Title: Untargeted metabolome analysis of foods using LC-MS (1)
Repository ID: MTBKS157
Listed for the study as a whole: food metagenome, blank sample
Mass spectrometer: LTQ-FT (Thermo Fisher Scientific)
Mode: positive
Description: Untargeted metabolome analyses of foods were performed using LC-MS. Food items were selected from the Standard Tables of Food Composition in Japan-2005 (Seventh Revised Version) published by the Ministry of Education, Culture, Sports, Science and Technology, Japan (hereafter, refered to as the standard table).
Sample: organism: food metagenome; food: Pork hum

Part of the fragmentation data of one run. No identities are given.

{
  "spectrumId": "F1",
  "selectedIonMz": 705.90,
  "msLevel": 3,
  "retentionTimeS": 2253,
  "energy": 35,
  "peaks": [[356.88, 134], [364.91, 154], [384.57, 158], [644.33, 259], [649.18, 154], [653.62, 76], [660.18, 764], [667.94, 999], [688.40, 383]]
}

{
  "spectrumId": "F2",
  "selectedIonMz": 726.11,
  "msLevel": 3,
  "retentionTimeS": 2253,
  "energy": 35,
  "peaks": [[560.68, 440], [579.12, 848], [624.72, 639], [654.13, 999], [677.25, 449], [690.04, 615], [698.60, 86], [709.26, 420]]
}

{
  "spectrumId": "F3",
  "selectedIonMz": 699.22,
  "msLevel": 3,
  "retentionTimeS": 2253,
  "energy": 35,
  "peaks": [[407.40, 401], [442.29, 105], [556.14, 420], [564.82, 351], [629.16, 622], [652.68, 296], [660.81, 999], [669.84, 523], [673.41, 954]]
}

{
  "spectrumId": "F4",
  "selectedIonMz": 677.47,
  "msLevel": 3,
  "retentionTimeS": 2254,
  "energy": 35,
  "peaks": [[195.23, 63], [428.27, 128], [476.53, 141], [479.35, 164], [512.91, 39], [531.47, 147], [601.93, 262], [624.73, 999], [631.22, 374], [648.97, 341], [659.86, 614]]
}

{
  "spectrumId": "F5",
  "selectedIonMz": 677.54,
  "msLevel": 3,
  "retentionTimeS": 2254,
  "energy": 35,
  "peaks": [[471.29, 404], [634.72, 999], [649.35, 269]]
}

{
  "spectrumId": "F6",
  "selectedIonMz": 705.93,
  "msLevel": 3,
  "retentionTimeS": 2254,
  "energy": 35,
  "peaks": [[358.71, 999]]
}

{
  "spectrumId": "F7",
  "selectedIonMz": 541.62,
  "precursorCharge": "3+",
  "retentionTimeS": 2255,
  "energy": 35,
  "peaks": [[473.24, 58], [485.74, 50], [487.00, 88], [491.71, 107], [492.85, 241], [495.14, 162], [497.56, 999], [500.39, 64], [501.12, 400], [506.80, 941], [529.90, 48], [530.61, 46], [532.04, 41], [625.48, 54], [638.69, 47], [677.24, 39], [680.93, 81], [681.64, 38], [686.13, 75], [690.09, 351], [693.87, 64], [703.19, 418], [729.62, 122], [738.48, 337], [739.16, 219], [750.92, 46], [759.49, 907], [760.19, 682]]
}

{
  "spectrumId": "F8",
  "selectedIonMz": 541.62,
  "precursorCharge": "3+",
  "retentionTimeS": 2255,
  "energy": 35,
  "peaks": [[448.68, 47], [457.47, 60], [469.13, 66], [486.77, 114], [491.82, 157], [492.87, 296], [495.11, 131], [497.65, 942], [501.03, 402], [501.81, 52], [506.97, 999], [523.69, 45], [530.03, 223], [625.38, 48], [637.88, 47], [672.21, 52], [681.35, 43], [686.22, 73], [690.12, 384], [691.16, 42], [703.17, 383], [704.01, 79], [729.72, 129], [738.74, 454], [739.62, 51], [750.91, 66], [759.49, 706], [760.22, 882]]
}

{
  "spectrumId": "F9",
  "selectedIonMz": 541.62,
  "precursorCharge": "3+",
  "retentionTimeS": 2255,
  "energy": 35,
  "peaks": [[457.69, 47], [486.82, 68], [491.64, 63], [492.80, 196], [495.23, 119], [497.63, 632], [501.16, 296], [506.94, 670], [530.06, 64], [581.66, 43], [637.86, 35], [638.66, 36], [672.03, 26], [677.51, 26], [681.28, 70], [685.83, 36], [686.48, 25], [690.08, 180], [691.00, 33], [694.39, 25], [703.16, 225], [704.14, 46], [729.85, 94], [738.71, 238], [739.59, 67], [750.79, 42], [759.75, 999], [760.71, 227]]
}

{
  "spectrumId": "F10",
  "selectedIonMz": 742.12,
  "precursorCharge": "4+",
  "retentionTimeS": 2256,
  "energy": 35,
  "peaks": [[530.51, 38], [630.97, 23], [643.48, 24], [659.80, 23], [677.34, 37], [677.94, 24], [683.54, 30], [694.34, 23], [698.97, 46], [705.85, 71], [708.58, 21], [726.26, 29], [729.05, 26], [753.64, 24], [775.32, 73], [813.14, 33], [865.21, 128], [903.11, 279], [918.54, 21], [931.51, 209], [934.75, 22], [940.77, 999], [942.16, 21], [1883.42, 33], [1941.30, 48], [1943.20, 28], [1990.28, 21], [1992.09, 60]]
}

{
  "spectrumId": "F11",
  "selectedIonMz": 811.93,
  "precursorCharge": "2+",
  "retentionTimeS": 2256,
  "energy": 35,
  "peaks": [[473.16, 71], [620.39, 55], [638.41, 40], [685.88, 76], [689.46, 60], [694.51, 48], [703.09, 233], [738.74, 44], [745.81, 60], [750.58, 48], [751.26, 95], [759.69, 999], [768.74, 51], [781.42, 54], [794.36, 94], [803.18, 120], [898.59, 75], [916.54, 38], [1003.48, 75], [1045.64, 129], [1046.68, 60], [1062.86, 41], [1143.56, 37], [1144.75, 45], [1150.61, 99], [1151.62, 62], [1161.59, 41], [1249.83, 34]]
}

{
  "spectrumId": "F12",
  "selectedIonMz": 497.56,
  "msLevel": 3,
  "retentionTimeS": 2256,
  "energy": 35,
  "peaks": [[200.03, 25], [244.08, 22], [245.79, 38], [310.56, 24], [340.13, 26], [365.53, 38], [418.82, 34], [434.08, 84], [442.97, 36], [444.05, 63], [445.29, 41], [448.49, 999], [449.17, 36], [452.20, 22], [479.86, 56], [480.51, 70], [482.36, 137], [485.91, 180], [486.51, 22]]
}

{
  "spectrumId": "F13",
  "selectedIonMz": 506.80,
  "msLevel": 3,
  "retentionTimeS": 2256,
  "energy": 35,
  "peaks": [[201.21, 38], [326.21, 24], [339.47, 22], [357.45, 69], [411.47, 41], [439.37, 21], [450.07, 79], [453.72, 94], [456.48, 48], [457.35, 334], [457.98, 236], [459.72, 43], [473.39, 72], [480.38, 27], [486.06, 244], [488.53, 162], [489.17, 52], [491.80, 155], [492.71, 44], [494.57, 22], [495.21, 767], [497.60, 999], [498.54, 44], [500.08, 27]]
}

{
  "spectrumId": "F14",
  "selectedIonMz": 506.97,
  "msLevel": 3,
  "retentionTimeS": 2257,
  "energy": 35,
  "peaks": [[196.68, 35], [210.69, 27], [216.98, 60], [224.86, 42], [275.22, 72], [287.23, 27], [321.82, 48], [326.45, 48], [357.49, 73], [394.02, 55], [426.25, 77], [431.88, 40], [450.57, 75], [451.28, 27], [457.88, 421], [459.62, 122], [462.16, 139], [463.08, 86], [468.38, 106], [469.70, 137], [472.44, 31], [473.48, 51], [486.05, 55], [489.12, 147], [491.84, 583], [495.22, 402], [497.40, 999], [498.07, 225]]
}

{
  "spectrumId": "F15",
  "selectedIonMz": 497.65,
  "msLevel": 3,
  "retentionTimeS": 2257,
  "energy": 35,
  "peaks": [[217.09, 22], [219.05, 22], [226.08, 36], [239.48, 24], [245.03, 46], [310.55, 33], [339.79, 49], [375.12, 22], [407.99, 47], [436.68, 131], [443.37, 201], [448.62, 999], [458.26, 40], [486.06, 229]]
}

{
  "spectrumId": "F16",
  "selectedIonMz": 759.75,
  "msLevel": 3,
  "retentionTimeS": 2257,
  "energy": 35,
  "peaks": [[340.24, 301], [374.23, 204], [445.53, 173], [505.81, 177], [507.70, 116], [533.51, 149], [565.76, 148], [567.14, 142], [584.42, 275], [602.95, 123], [612.99, 175], [620.38, 574], [637.88, 329], [644.12, 320], [658.46, 125], [673.92, 195], [677.99, 140], [686.17, 999], [693.97, 183], [696.09, 164], [698.49, 198], [736.75, 617], [737.71, 330], [741.86, 296], [745.69, 116], [746.57, 314], [750.67, 965], [751.43, 641]]
}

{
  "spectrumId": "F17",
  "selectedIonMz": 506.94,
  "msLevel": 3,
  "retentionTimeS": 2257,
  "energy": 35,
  "peaks": [[217.24, 77], [244.42, 40], [245.16, 66], [325.97, 34], [343.11, 79], [357.25, 49], [418.77, 29], [441.43, 54], [442.49, 91], [447.68, 54], [452.02, 179], [454.84, 38], [457.69, 163], [458.30, 212], [459.17, 48], [463.44, 268], [467.85, 111], [469.38, 54], [473.32, 91], [485.84, 59], [486.77, 112], [489.00, 84], [491.68, 222], [495.04, 850], [495.88, 128], [497.65, 999], [498.47, 27]]
}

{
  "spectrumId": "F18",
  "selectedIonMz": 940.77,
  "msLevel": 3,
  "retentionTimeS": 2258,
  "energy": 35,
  "peaks": [[511.91, 206], [689.40, 155], [746.68, 202], [753.99, 457], [758.07, 160], [784.57, 304], [813.75, 123], [815.63, 129], [823.43, 219], [830.93, 216], [848.82, 318], [853.23, 145], [859.49, 184], [864.86, 173], [868.70, 314], [874.34, 255], [891.19, 250], [892.72, 129], [897.13, 256], [898.18, 439], [902.75, 999], [903.39, 684], [904.02, 212], [904.76, 126], [912.53, 134], [919.01, 127], [925.92, 170], [928.93, 469]]
}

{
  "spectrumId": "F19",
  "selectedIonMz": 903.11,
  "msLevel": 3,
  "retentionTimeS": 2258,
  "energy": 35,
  "peaks": [[251.32, 144], [328.39, 42], [517.19, 175], [531.39, 380], [567.31, 488], [629.14, 439], [639.98, 83], [656.26, 564], [659.00, 155], [659.60, 330], [671.33, 117], [688.97, 633], [690.07, 525], [745.05, 378], [753.22, 154], [753.92, 999], [755.19, 105], [798.60, 263], [803.00, 375], [819.52, 93], [845.86, 105], [871.71, 524], [874.73, 180], [887.50, 42], [888.87, 221], [889.79, 180], [892.82, 380]]
}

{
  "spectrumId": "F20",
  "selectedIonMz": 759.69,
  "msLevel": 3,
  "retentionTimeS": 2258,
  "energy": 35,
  "peaks": [[326.15, 327], [342.88, 103], [356.82, 174], [374.23, 212], [445.10, 380], [473.33, 182], [503.25, 258], [523.61, 266], [558.46, 119], [584.36, 114], [612.71, 140], [620.37, 523], [623.88, 95], [635.98, 133], [637.16, 218], [638.15, 205], [672.58, 131], [677.32, 279], [678.07, 93], [680.04, 140], [684.64, 181], [686.26, 999], [687.04, 205], [733.29, 106], [736.67, 559], [741.96, 480], [745.60, 457], [750.84, 711]]
}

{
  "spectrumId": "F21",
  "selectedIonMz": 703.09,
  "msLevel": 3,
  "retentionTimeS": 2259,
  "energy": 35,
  "peaks": [[326.19, 163], [343.39, 191], [356.13, 96], [471.41, 146], [510.91, 82], [516.30, 194], [545.99, 33], [562.45, 175], [582.77, 120], [585.40, 249], [598.40, 81], [600.38, 181], [603.12, 213], [607.00, 281], [620.53, 292], [629.77, 413], [658.52, 113], [677.18, 240], [685.82, 322], [689.63, 130], [693.92, 999], [694.61, 280]]
}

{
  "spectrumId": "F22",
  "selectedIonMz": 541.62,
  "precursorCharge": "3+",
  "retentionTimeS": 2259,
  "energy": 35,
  "peaks": [[448.57, 38], [457.56, 63], [469.12, 32], [473.18, 39], [486.77, 111], [491.75, 167], [492.95, 259], [495.28, 104], [497.51, 996], [501.11, 549], [506.90, 885], [530.19, 140], [532.16, 36], [620.32, 30], [644.30, 32], [681.10, 150], [685.88, 43], [686.65, 35], [690.10, 407], [694.01, 36], [703.24, 531], [729.72, 99], [738.71, 383], [750.75, 66], [751.44, 42], [759.47, 999], [760.16, 758], [898.69, 30]]
}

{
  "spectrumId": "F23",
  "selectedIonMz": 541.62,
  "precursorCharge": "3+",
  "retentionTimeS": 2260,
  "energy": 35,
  "peaks": [[448.76, 31], [452.05, 53], [473.31, 35], [486.96, 64], [491.76, 63], [492.88, 181], [495.20, 91], [497.55, 736], [498.18, 99], [501.16, 310], [506.91, 819], [530.03, 108], [576.05, 35], [638.16, 53], [681.01, 60], [686.41, 69], [690.14, 287], [690.96, 68], [694.39, 47], [703.24, 316], [704.11, 66], [729.98, 40], [738.63, 263], [739.55, 55], [745.80, 36], [750.56, 56], [759.74, 999], [760.60, 182]]
}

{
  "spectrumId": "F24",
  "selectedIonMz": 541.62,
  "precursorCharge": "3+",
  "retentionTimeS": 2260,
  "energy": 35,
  "peaks": [[458.29, 69], [469.13, 90], [486.64, 103], [491.84, 181], [492.83, 320], [495.20, 158], [495.96, 47], [497.64, 933], [501.07, 354], [501.90, 104], [506.90, 999], [507.75, 54], [530.00, 113], [530.82, 48], [576.13, 43], [637.83, 71], [638.93, 52], [681.12, 99], [686.29, 64], [690.08, 309], [690.96, 65], [703.22, 342], [704.07, 106], [729.73, 108], [738.47, 238], [739.23, 153], [759.49, 780], [760.25, 974]]
}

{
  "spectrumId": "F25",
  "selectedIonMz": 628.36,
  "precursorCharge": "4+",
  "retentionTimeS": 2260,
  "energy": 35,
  "peaks": [[322.30, 32], [435.44, 42], [498.59, 108], [536.14, 193], [574.33, 58], [583.12, 136], [587.27, 507], [592.29, 56], [617.35, 70], [655.50, 31], [687.38, 31], [693.00, 166], [693.69, 31], [725.03, 32], [730.69, 250], [747.33, 61], [776.86, 41], [782.78, 999], [803.92, 42], [905.75, 32], [1880.00, 33], [1919.31, 31], [1964.45, 35], [1968.64, 44], [1981.05, 34], [1984.04, 31], [1988.81, 40], [1998.17, 62]]
}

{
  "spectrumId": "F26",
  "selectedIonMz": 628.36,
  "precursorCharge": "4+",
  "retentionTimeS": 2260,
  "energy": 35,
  "peaks": [[435.45, 40], [498.51, 29], [536.28, 135], [574.20, 50], [583.11, 103], [587.35, 539], [588.25, 28], [617.36, 86], [655.14, 21], [693.01, 130], [730.80, 180], [740.12, 42], [747.31, 66], [777.01, 49], [782.84, 999], [789.14, 24], [905.72, 24], [1914.58, 36], [1924.68, 29], [1940.59, 36], [1945.34, 33], [1947.13, 24], [1962.08, 106], [1967.29, 109], [1976.04, 34], [1980.72, 37], [1984.23, 70], [1986.10, 52]]
}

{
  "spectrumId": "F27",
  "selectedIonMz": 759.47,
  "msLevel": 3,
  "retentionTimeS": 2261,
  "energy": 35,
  "peaks": [[218.37, 388], [306.06, 265], [326.22, 671], [374.14, 286], [445.42, 451], [473.20, 476], [503.27, 403], [505.85, 367], [523.42, 808], [575.61, 309], [621.36, 782], [629.20, 408], [638.67, 691], [678.10, 599], [685.90, 800], [686.51, 620], [701.89, 310], [702.81, 248], [710.84, 358], [714.65, 268], [716.42, 274], [728.44, 326], [737.32, 609], [741.88, 697], [745.47, 938], [746.08, 251], [750.57, 999], [751.18, 793]]
}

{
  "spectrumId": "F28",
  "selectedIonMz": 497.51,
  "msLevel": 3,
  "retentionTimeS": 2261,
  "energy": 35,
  "peaks": [[217.13, 38], [244.86, 58], [326.25, 44], [347.34, 31], [376.15, 28], [401.06, 75], [432.77, 61], [435.95, 34], [436.96, 26], [439.15, 41], [442.88, 324], [448.56, 999], [467.86, 29], [473.29, 40], [476.44, 37], [480.26, 59], [482.77, 115], [485.75, 87]]
}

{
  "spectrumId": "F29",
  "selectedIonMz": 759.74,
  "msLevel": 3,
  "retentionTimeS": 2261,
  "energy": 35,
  "peaks": [[326.32, 364], [328.79, 85], [374.02, 95], [445.10, 239], [473.33, 352], [474.37, 118], [581.58, 102], [584.35, 180], [592.56, 149], [620.46, 314], [621.24, 80], [628.62, 269], [630.46, 164], [638.99, 266], [656.48, 125], [677.51, 81], [686.25, 773], [687.33, 117], [691.30, 250], [694.04, 244], [701.78, 125], [710.30, 109], [728.08, 140], [732.96, 196], [737.08, 108], [742.01, 553], [745.85, 204], [750.90, 999]]
}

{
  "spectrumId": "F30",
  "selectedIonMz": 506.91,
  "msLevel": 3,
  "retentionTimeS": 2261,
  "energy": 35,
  "peaks": [[200.31, 47], [216.16, 79], [218.03, 98], [244.16, 25], [245.25, 120], [263.56, 84], [343.49, 76], [426.61, 61], [448.17, 27], [451.99, 136], [454.13, 218], [457.71, 290], [458.47, 151], [463.88, 115], [469.51, 145], [473.50, 53], [491.92, 478], [495.21, 999], [497.38, 752], [498.12, 75], [499.29, 29]]
}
